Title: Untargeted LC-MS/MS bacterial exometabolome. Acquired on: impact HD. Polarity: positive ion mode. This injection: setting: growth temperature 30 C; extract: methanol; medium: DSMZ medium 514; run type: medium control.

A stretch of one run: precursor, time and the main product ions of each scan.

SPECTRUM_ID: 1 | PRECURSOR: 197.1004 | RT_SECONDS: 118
peak	m/e	int [%]
1	70.013	43
2	72.030	16
3	98.014	25
4	98.930	54
5	116.945	23
6	124.072	41
7	132.920	61
8	134.959	21
9	141.102	18
10	150.934	89
11	153.032	17
12	154.039	100
13	169.102	32
14	197.100	36

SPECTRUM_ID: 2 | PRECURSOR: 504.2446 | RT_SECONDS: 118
peak	m/e	int [%]
1	70.013	64
2	155.047	37
3	171.045	49
4	189.057	49
5	197.075	69
6	214.104	61
7	260.104	77
8	268.109	29
9	326.151	34
10	357.164	100
11	374.683	46
12	375.182	26
13	384.189	52
14	481.248	31

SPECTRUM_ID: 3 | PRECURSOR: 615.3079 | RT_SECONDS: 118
peak	m/e	int [%]
1	86.012	12
2	155.047	14
3	171.044	49
4	244.143	44
5	246.086	55
6	256.145	17
7	257.103	37
8	284.143	23
9	301.169	24
10	342.200	23
11	373.197	53
12	414.152	11
13	414.226	100
14	415.230	12

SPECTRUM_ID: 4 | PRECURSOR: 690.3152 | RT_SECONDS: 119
peak	m/e	int [%]
1	187.078	100
2	357.165	62
3	373.196	28
4	448.192	36
5	454.221	81
6	455.225	19
7	533.234	19
8	624.300	66
9	625.301	23
10	626.286	98
11	626.788	63
12	627.288	28
13	628.273	17
14	690.317	54

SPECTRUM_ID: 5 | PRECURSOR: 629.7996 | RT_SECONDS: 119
peak	m/e	int [%]
1	143.082	99
2	171.044	44
3	171.081	76
4	189.059	60
5	246.085	35
6	284.143	29
7	286.124	34
8	311.154	33
9	388.208	35
10	416.204	70
11	422.189	54
12	586.282	100
13	587.288	42
14	628.295	59

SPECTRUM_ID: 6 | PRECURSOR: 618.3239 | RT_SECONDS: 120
peak	m/e	int [%]
1	171.044	48
2	244.143	47
3	246.087	23
4	256.144	13
5	284.142	22
6	301.170	26
7	373.196	43
8	414.226	100
9	415.229	24
10	475.987	15
11	477.983	25
12	540.003	57
13	558.013	22
14	618.323	53

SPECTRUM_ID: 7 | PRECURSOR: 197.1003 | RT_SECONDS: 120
peak	m/e	int [%]
1	70.013	26
2	72.885	18
3	90.902	17
4	98.930	41
5	116.945	26
6	124.072	22
7	132.920	64
8	134.959	19
9	142.917	15
10	150.934	100
11	154.040	67
12	168.947	17
13	169.102	22
14	197.101	20

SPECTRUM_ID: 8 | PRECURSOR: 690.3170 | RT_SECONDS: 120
peak	m/e	int [%]
1	171.045	21
2	187.078	100
3	357.164	52
4	448.194	26
5	448.692	20
6	454.222	90
7	624.298	54
8	625.301	22
9	626.283	92
10	626.786	59
11	627.286	24
12	628.268	24
13	687.336	19
14	690.318	48

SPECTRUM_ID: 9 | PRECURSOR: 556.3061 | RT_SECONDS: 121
peak	m/e	int [%]
1	127.047	19
2	129.064	17
3	147.040	15
4	155.047	43
5	157.063	17
6	189.058	35
7	200.074	10
8	244.107	100
9	245.110	15
10	257.103	21
11	301.134	72
12	302.137	11
13	342.199	21
14	400.210	15

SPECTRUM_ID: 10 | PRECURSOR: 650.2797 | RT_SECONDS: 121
peak	m/e	int [%]
1	171.044	36
2	177.071	17
3	188.074	12
4	189.058	100
5	230.090	11
6	240.075	12
7	258.088	99
8	259.089	11
9	276.101	25
10	434.194	17
11	446.180	87
12	447.185	19
13	462.192	20
14	618.325	14

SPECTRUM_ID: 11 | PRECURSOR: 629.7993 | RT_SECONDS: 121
peak	m/e	int [%]
1	143.081	86
2	159.044	41
3	171.046	56
4	171.082	77
5	189.057	60
6	246.086	35
7	272.143	40
8	286.119	33
9	398.194	36
10	416.203	69
11	422.189	49
12	442.224	49
13	586.282	100
14	628.291	58

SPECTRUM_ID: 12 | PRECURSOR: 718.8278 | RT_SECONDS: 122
peak	m/e	int [%]
1	244.107	90
2	414.190	65
3	448.193	26
4	511.247	83
5	512.243	27
6	533.231	26
7	617.280	15
8	628.269	21
9	654.797	100
10	655.298	82
11	655.799	29
12	681.321	76
13	682.325	31
14	718.829	93
